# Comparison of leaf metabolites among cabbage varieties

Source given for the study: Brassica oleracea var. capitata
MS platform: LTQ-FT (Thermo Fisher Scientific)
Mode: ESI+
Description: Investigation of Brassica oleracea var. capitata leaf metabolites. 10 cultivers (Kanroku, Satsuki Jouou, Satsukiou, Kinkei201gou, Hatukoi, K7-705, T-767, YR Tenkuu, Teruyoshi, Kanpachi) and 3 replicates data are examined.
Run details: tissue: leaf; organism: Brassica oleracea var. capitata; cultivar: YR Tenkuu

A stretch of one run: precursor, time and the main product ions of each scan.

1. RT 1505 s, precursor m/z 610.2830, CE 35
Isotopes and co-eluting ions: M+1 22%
448.211	100
397.247	95
449.299	27
398.251	24
577.267	23
195.131	16
436.228	12
365.252	12
368.137	11
578.289	10
236.223	7
366.322	5
437.205	3
592.232	3

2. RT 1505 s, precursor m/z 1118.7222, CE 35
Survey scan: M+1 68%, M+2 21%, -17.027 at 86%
1100.958	100
1060.502	70
1101.647	59

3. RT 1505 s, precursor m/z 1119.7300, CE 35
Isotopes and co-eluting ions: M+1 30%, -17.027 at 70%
1079.735	100
957.320	27
907.424	19
1088.698	15
882.225	14
779.471	14
1047.511	12
852.480	9
751.394	9
632.138	7
1015.174	7
680.007	6

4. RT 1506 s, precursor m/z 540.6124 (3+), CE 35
736.657	100
523.275	84
378.019	65
472.313	55
758.308	53
261.290	52
521.845	48
291.299	47
367.387	34
807.684	31
189.083	31
464.557	28
722.654	27
208.000	24

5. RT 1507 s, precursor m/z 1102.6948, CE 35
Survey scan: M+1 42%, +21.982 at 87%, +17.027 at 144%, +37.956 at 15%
665.240	100
666.263	66
1084.600	32
647.315	23
1083.601	22
485.279	21
486.219	20
648.418	19
1044.465	15
607.302	13
892.354	12
1043.357	8
971.496	8
608.393	8

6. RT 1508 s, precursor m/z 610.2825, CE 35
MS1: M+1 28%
448.202	100
397.194	95
398.319	34
449.197	32
577.298	25
195.110	15
436.168	14
365.242	11
578.303	10
368.096	9
236.118	8
366.213	5
434.166	4
592.299	3

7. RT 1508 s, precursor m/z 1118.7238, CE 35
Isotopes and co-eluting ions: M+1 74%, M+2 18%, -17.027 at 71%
1056.547	100
934.434	85
357.377	36
486.558	19

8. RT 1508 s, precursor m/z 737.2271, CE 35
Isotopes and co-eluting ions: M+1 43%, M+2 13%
369.034	100
351.134	15
207.186	9

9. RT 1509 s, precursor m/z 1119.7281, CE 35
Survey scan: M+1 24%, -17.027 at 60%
810.593	100
974.743	89
756.559	84
822.257	77
344.197	76
1100.511	57
911.787	53
962.976	47
670.955	32
601.902	23
668.313	22
1003.311	21

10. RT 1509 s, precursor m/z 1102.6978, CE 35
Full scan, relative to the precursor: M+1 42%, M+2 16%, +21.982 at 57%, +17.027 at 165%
665.283	100
666.263	86
1084.694	43
1044.479	26
647.308	25
485.323	22
648.253	20
1083.919	15
486.301	14
607.313	10
339.178	9
892.575	9
608.394	8
893.353	8

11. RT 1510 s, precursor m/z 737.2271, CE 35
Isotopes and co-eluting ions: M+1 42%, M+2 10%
369.022	100
351.062	14
207.080	13

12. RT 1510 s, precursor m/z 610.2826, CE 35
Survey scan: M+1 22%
397.280	100
448.230	98
449.200	23
577.261	22
398.287	21
195.124	15
436.228	14
365.290	11
368.179	10
578.281	8
236.182	7
366.331	4
434.249	3
592.275	3

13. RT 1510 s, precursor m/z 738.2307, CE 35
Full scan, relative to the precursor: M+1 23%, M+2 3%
369.036	100
370.142	73
208.077	14
207.158	13
351.107	8
352.232	7
292.131	6
575.396	3
702.127	3
681.198	3
566.357	3
230.983	2

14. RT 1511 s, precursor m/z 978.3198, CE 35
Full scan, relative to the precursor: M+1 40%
736.971	100
934.303	65
761.606	27
866.382	17
913.199	14
807.272	13
927.823	12
960.466	8
718.222	5
945.791	4

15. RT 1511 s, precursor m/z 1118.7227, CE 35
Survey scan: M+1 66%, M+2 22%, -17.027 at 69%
947.730	100
1060.075	91
1090.675	26
1101.032	23
1074.994	13

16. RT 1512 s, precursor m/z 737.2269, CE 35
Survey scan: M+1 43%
369.068	100
207.106	14
351.069	11

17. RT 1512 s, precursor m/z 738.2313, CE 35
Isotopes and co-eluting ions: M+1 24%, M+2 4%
370.162	100
369.107	93
207.157	24
351.929	10
208.217	7
351.101	5
422.460	4
219.079	3
333.784	3
244.224	3
220.999	3
664.915	2
564.006	2
566.382	2

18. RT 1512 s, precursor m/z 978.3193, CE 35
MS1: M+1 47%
368.950	100
943.204	81
687.671	64
950.647	62
945.786	50
823.392	39
461.999	33
863.579	33
737.016	31
794.193	26
843.444	26
949.721	22
816.291	21
958.254	17

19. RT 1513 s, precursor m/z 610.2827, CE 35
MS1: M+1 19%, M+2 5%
397.269	100
448.237	98
449.210	32
398.256	30
577.310	23
195.099	17
436.161	17
365.261	13
578.266	12
368.202	10
236.180	8
366.323	5
434.282	4
174.154	3

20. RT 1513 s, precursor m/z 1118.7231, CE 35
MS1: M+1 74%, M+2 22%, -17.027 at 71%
1082.035	100
649.477	56
821.557	37
763.532	24

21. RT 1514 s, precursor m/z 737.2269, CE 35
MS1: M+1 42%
369.023	100
351.164	13
207.094	12

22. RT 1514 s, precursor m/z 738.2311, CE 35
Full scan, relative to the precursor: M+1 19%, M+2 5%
369.037	100
370.076	86
207.163	27
208.053	9
351.073	9
352.279	7
434.141	3
355.392	3
508.956	2
719.456	2
264.111	2
232.147	2
384.965	2
303.027	2

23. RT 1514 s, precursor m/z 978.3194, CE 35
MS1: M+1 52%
948.160	100
816.524	74
960.398	64
946.551	54
369.277	43
736.744	37
913.410	30
576.996	14

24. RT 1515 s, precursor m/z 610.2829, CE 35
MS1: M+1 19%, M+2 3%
448.273	100
397.258	96
398.306	26
449.354	24
577.316	22
195.127	15
436.133	15
365.206	12
368.221	11
578.372	10
236.149	7
366.283	5
592.234	5
437.267	4

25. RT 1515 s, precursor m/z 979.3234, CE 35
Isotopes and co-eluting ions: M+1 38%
388.200	100
887.569	94
960.536	93
799.623	53
762.287	42
637.215	40
737.958	39
770.834	34
341.294	33
592.521	25
763.748	25
847.775	20
867.106	18

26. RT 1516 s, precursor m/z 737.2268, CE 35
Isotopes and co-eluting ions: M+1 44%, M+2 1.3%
369.004	100
207.177	15
351.067	13

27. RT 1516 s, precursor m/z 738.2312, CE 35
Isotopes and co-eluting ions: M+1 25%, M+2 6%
370.094	100
368.974	81
208.059	11
350.901	10
352.162	10
207.078	6
575.882	4
262.973	2

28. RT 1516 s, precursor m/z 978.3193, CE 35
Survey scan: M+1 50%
950.582	100
651.313	21
959.354	18
700.642	16
829.628	15
677.540	14
337.304	13
646.278	9
924.148	5

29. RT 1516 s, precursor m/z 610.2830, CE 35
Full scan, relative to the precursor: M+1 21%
397.250	100
448.229	99
398.246	30
449.246	29
577.239	24
436.175	15
195.108	13
368.116	12
365.216	12
578.290	10
236.285	7
366.302	5
592.245	4
437.232	3

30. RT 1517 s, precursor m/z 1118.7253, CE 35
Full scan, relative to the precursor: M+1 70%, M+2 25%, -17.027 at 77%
1023.824	100
814.887	46
1073.526	19
791.146	5
922.856	4

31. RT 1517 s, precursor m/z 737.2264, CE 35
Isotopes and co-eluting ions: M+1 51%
369.036	100
351.121	14
207.178	12

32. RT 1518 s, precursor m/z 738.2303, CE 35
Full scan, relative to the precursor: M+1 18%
369.073	100
370.089	94
352.084	12
207.212	10
351.081	7
702.044	4
208.053	3
576.570	3
292.225	2

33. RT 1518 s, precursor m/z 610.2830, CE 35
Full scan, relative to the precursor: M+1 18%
448.221	100
397.300	93
398.307	36
449.220	33
577.311	21
195.117	16
436.180	14
578.289	11
368.200	11
365.247	11
366.278	6
437.252	5
369.246	5
592.188	4

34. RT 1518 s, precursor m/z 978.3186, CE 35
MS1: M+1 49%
797.141	100
659.441	73
489.349	71
422.159	70
707.106	58
480.149	56
962.705	46
635.318	45
946.248	39
846.579	24
906.806	22
915.314	18
960.519	10

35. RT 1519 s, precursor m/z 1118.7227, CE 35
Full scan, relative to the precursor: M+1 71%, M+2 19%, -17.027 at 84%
1043.133	100
608.359	25
1100.591	24
972.386	21
739.080	18
460.316	14

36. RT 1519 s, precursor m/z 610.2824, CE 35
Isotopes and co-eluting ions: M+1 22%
397.264	100
448.222	96
398.278	24
449.255	24
577.295	21
195.069	14
436.144	14
365.299	12
368.164	10
236.187	8
578.399	8
366.247	5
592.225	4
174.086	3

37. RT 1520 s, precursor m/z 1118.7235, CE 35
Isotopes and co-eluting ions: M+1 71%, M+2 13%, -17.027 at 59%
793.362	100
953.686	84
583.823	49
1091.858	36
487.214	32

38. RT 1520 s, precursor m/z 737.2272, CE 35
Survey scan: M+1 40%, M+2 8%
369.146	100
207.129	15
351.060	14

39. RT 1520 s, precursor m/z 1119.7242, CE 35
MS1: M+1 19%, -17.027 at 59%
1110.603	100
905.405	72
971.675	58
683.696	56
792.104	51
745.855	40
636.915	21
983.285	21
1061.861	14

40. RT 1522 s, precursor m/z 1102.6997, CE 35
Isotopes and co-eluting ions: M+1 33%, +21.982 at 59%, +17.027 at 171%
665.255	100
666.312	83
1084.592	45
647.319	31
1044.527	28
485.290	28
648.338	26
486.293	17
1083.559	15
892.404	12
607.353	10
1074.528	9
339.202	9
1043.611	8

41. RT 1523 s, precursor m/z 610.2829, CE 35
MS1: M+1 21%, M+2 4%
448.202	100
397.228	97
398.225	26
449.263	23
577.258	21
436.090	15
195.196	14
365.240	12
368.158	12
578.293	8
236.243	8
366.305	5
369.200	3
592.260	3

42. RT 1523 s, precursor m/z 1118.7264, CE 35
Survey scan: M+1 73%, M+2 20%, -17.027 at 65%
761.346	100
932.841	85
902.350	15

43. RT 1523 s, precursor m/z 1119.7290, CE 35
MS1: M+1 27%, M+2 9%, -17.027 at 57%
810.296	100
869.644	88
991.294	54
1045.416	53
1107.080	37
1084.435	31
813.453	31
359.904	29
377.389	21
611.405	13
816.729	13
904.417	12
577.818	12

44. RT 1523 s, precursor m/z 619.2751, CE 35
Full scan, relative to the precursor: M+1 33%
575.227	100
601.181	90
452.179	35
460.194	2

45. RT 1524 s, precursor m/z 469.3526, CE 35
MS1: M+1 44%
451.237	100
376.201	80
379.010	76
411.748	74
383.371	54
444.701	49
370.963	46
260.197	45
350.065	39
243.099	38
334.937	36
340.073	29
452.186	28
457.555	26

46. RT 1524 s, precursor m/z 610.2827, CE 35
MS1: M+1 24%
448.273	100
397.285	100
398.279	26
449.272	24
577.286	23
436.113	14
195.135	14
365.310	13
368.205	10
578.395	9
236.223	8
366.314	5
592.262	4
434.219	3

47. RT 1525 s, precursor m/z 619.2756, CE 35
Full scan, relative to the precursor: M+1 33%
575.124	100
601.187	95
452.185	35
460.298	3
287.237	2

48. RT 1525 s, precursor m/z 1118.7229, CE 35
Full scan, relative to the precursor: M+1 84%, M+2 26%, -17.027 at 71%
893.182	100
750.142	85
1005.643	82
850.710	78
648.648	75
580.306	47
629.266	35
965.784	25
1073.927	21
654.357	16
722.204	11

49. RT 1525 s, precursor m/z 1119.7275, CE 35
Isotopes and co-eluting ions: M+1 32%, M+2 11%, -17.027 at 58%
452.199	100
1049.957	94
910.400	56
1092.548	41
751.227	36
1101.408	34
722.643	26
583.218	25
860.614	14
761.152	11
777.536	8

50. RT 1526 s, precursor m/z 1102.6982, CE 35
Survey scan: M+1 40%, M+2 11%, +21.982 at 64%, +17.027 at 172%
665.228	100
666.267	69
1084.647	42
485.282	24
647.324	23
648.375	23
1083.654	19
486.192	19
1044.412	16
607.229	11
608.290	10
892.399	10
1043.433	10
971.501	8

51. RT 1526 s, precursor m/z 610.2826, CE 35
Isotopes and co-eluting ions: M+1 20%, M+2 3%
397.261	100
448.193	96
449.218	24
577.277	23
398.269	21
436.167	15
195.097	15
368.194	12
365.246	11
578.305	10
236.147	7
366.283	4
592.229	3
174.125	3

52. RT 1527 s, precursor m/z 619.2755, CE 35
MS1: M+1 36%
575.151	100
601.163	82
452.248	36
460.241	4

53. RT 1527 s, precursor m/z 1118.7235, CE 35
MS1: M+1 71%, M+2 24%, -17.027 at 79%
1091.714	100
1045.685	28
618.293	17
547.331	6

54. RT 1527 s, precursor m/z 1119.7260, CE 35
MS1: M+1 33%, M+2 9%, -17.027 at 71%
1048.931	100
740.880	97
1060.940	96
722.661	58
1074.481	54
1091.812	47
869.691	41
957.136	34
1102.055	28
944.039	26
941.513	23
779.884	22
684.457	21
972.141	17

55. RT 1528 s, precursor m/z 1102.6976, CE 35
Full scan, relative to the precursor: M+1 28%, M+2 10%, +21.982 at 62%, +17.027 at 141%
665.234	100
666.286	56
1084.598	34
647.269	26
485.264	22
486.244	21
648.292	21
1083.584	20
1043.424	13
1044.402	13
891.546	11
607.204	11
892.436	10
971.502	6

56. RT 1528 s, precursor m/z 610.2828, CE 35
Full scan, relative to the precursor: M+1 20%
448.216	100
397.254	93
449.269	27
398.297	25
577.284	22
436.129	15
195.157	14
365.224	11
368.194	11
578.400	9
236.218	8
366.195	5
437.150	3
592.287	3

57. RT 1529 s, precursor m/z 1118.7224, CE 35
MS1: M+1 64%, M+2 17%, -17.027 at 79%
1075.578	100
1037.356	44
980.630	31
758.233	23
1091.930	21

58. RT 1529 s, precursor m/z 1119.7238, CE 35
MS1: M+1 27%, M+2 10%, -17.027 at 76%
953.598	100
609.566	82
810.498	66
925.541	51
627.026	34
895.399	15
1008.992	13
734.153	11

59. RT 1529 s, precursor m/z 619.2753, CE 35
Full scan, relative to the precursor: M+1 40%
575.227	100
601.171	80
452.306	31
496.193	5
460.312	4
287.222	2

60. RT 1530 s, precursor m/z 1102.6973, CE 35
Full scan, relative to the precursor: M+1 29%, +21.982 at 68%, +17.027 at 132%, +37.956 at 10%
665.217	100
666.301	76
1084.627	43
485.281	27
1044.543	25
647.302	23
648.296	21
486.343	16
607.305	11
892.391	10
339.176	10
1083.566	9
893.276	8
989.265	8

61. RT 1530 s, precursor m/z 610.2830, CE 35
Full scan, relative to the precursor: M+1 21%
448.177	100
397.243	92
398.246	26
449.240	25
577.276	23
195.180	14
436.148	14
365.208	10
368.241	10
578.291	9
236.170	7
366.203	6
437.288	3
434.258	3

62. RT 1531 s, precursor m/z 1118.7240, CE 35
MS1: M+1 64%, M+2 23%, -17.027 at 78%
740.546	100
893.818	85
667.376	47
764.230	39
1020.894	34
850.475	21
1075.412	19

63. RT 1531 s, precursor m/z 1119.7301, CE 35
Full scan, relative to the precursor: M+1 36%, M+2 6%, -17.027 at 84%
1067.888	100
751.381	81
752.208	69
1029.778	55
1055.679	36
627.519	33
733.247	32
895.559	29
956.308	26
1047.663	22
718.062	20
575.451	17
779.445	15
925.151	14

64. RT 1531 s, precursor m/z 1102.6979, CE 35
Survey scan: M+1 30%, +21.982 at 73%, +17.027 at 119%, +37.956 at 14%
665.275	100
666.286	95
1084.576	41
647.264	33
648.376	33
1044.437	29
485.201	26
486.265	21
1083.753	16
971.401	12
892.516	11
607.217	10
893.510	7
608.329	7

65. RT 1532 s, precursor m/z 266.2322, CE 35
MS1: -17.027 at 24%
237.993	100
249.148	53
201.919	46
251.074	11
166.142	11
174.015	10
250.110	7
138.136	3
239.094	3
223.023	3

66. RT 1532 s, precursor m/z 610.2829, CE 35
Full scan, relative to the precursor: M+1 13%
397.240	100
448.208	95
398.242	23
577.319	22
449.167	22
195.121	15
436.155	14
365.261	12
368.175	11
236.176	8
578.376	8
366.281	4
434.276	3
592.258	3

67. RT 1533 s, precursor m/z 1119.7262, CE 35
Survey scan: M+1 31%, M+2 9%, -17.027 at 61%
868.432	100
751.390	51
956.926	21
752.592	16
1072.520	16
627.201	16
359.274	15
777.516	13
737.330	5

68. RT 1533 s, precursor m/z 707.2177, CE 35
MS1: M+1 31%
369.102	100
339.059	51
207.178	35
351.136	13
321.076	8
545.230	3

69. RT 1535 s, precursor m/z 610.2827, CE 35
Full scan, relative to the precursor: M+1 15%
397.257	100
448.244	100
449.232	29
398.303	29
577.245	22
195.105	16
436.121	15
365.224	13
578.326	10
368.181	10
236.267	7
366.342	5
592.244	4
369.207	3

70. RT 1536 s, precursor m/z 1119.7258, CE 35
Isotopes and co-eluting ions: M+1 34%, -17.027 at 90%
751.484	100
1098.375	96
1090.045	83
553.089	48
1076.366	46
981.121	13
752.313	9
891.013	8
897.498	7

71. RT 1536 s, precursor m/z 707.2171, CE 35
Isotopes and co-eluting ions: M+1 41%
369.074	100
339.157	46
207.113	30
351.121	13
321.090	6
544.950	4
689.114	3
291.220	3
688.231	3
569.728	2
576.096	2
205.189	2

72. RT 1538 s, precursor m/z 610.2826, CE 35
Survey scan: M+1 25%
448.222	100
397.273	95
398.265	32
449.233	29
577.299	21
195.077	14
436.113	13
365.240	11
578.390	11
368.252	10
236.158	8
366.233	5
437.205	4
591.273	3

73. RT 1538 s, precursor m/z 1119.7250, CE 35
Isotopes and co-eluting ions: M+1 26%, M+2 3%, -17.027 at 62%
751.277	100
991.098	81
923.669	33
765.582	20
1091.916	15
391.365	15
894.749	14
423.468	14
751.974	10

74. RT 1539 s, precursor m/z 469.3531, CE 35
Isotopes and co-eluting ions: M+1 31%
451.203	100
441.895	47
389.198	40
452.137	32
409.061	21
459.834	21
437.189	20
357.034	17
384.163	17
396.088	15
235.260	15
239.178	14
433.486	13
245.023	13

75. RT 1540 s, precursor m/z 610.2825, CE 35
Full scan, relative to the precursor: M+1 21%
397.289	100
448.209	95
449.260	29
398.266	26
577.279	23
195.116	15
436.231	12
578.320	11
365.239	11
368.197	11
236.141	6
366.337	6
437.231	4
592.211	3

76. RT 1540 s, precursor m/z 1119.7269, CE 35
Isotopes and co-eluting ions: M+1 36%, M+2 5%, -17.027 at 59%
751.216	100
703.055	92
752.132	83
1101.140	80
782.288	76
807.417	39
1088.422	30
733.034	24
833.616	22
957.791	21
513.281	17

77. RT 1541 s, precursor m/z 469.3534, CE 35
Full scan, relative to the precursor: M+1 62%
451.285	100
389.218	49
384.121	33
406.012	24
355.794	24
452.234	23
282.180	18
343.111	17
328.951	15
340.087	13
423.329	10
390.254	9
325.287	9
410.155	8

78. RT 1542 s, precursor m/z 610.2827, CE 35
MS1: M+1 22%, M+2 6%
397.250	100
448.177	100
449.229	26
398.203	25
577.254	25
195.032	16
368.193	14
365.252	13
436.261	11
578.345	10
236.143	6
366.286	6
592.282	4
437.234	4

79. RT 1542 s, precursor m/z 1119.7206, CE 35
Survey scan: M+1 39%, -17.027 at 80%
1032.721	100
751.280	98
1100.968	83
817.727	49
752.432	45
718.609	31
841.323	30
947.707	24

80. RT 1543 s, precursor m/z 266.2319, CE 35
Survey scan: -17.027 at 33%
248.921	100
238.015	97
201.983	58
251.039	13
166.090	11
173.979	7
249.950	6
167.025	4
138.073	4
222.994	3
239.128	2

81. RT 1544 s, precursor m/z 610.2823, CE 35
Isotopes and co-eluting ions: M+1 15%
397.272	100
448.208	96
449.295	23
577.293	23
398.290	23
436.225	16
195.117	15
365.272	11
368.268	10
578.303	8
236.176	8
366.267	5
437.306	3
592.297	3

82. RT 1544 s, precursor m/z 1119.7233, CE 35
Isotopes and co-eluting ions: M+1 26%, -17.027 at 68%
1041.528	100
810.958	78
798.639	28
515.124	21
1005.781	19
751.464	14
699.265	5

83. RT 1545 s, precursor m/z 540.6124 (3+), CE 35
522.270	100
736.411	53
427.260	42
719.415	35
517.169	30
724.566	21
264.131	20
377.314	19
468.198	16
483.488	12
525.083	10
497.277	7
480.276	6

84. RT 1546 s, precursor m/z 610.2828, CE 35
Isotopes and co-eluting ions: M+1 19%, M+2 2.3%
397.265	100
448.227	94
449.251	25
398.293	24
577.255	23
195.046	15
436.122	13
365.209	10
368.162	9
578.353	9
236.203	6
366.228	4
437.138	3
592.261	3

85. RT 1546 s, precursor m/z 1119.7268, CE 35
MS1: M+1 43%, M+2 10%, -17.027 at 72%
381.987	100
723.615	79
1008.567	50
418.413	45
1086.717	42
1099.009	31
800.574	22
877.795	10

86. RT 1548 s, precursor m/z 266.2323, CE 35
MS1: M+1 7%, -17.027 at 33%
237.954	100
202.014	44
249.122	22
166.075	15
251.025	13
174.092	9
167.056	8
249.982	6
225.010	4
203.173	3
222.953	3
238.868	3

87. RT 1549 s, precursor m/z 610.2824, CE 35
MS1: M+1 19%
397.265	100
448.208	100
398.271	29
449.221	25
577.311	23
195.184	16
365.236	13
436.225	11
578.295	10
368.198	9
236.197	8
366.215	4
437.263	3
592.266	3

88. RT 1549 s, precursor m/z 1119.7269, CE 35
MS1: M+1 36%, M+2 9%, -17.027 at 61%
1102.776	100
895.029	18
1089.821	16
933.215	12
1101.201	11
921.103	4
810.579	3

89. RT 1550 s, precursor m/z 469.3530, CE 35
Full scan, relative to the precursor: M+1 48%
451.060	100
444.426	37
395.421	25
460.204	23
453.871	23
335.144	21
425.079	20
412.754	20
423.094	18
364.272	18
434.327	17
282.112	12
424.299	12
396.187	12

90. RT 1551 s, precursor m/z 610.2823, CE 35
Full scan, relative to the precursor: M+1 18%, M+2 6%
448.205	100
397.274	98
449.178	24
398.287	23
577.279	21
195.093	15
436.103	13
368.192	11
365.191	10
578.245	9
236.174	7
366.233	5
592.292	4
437.248	3

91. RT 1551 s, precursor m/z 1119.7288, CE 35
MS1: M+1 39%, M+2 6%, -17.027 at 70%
1091.842	100
1032.981	94
811.133	67
1048.337	65
947.391	19
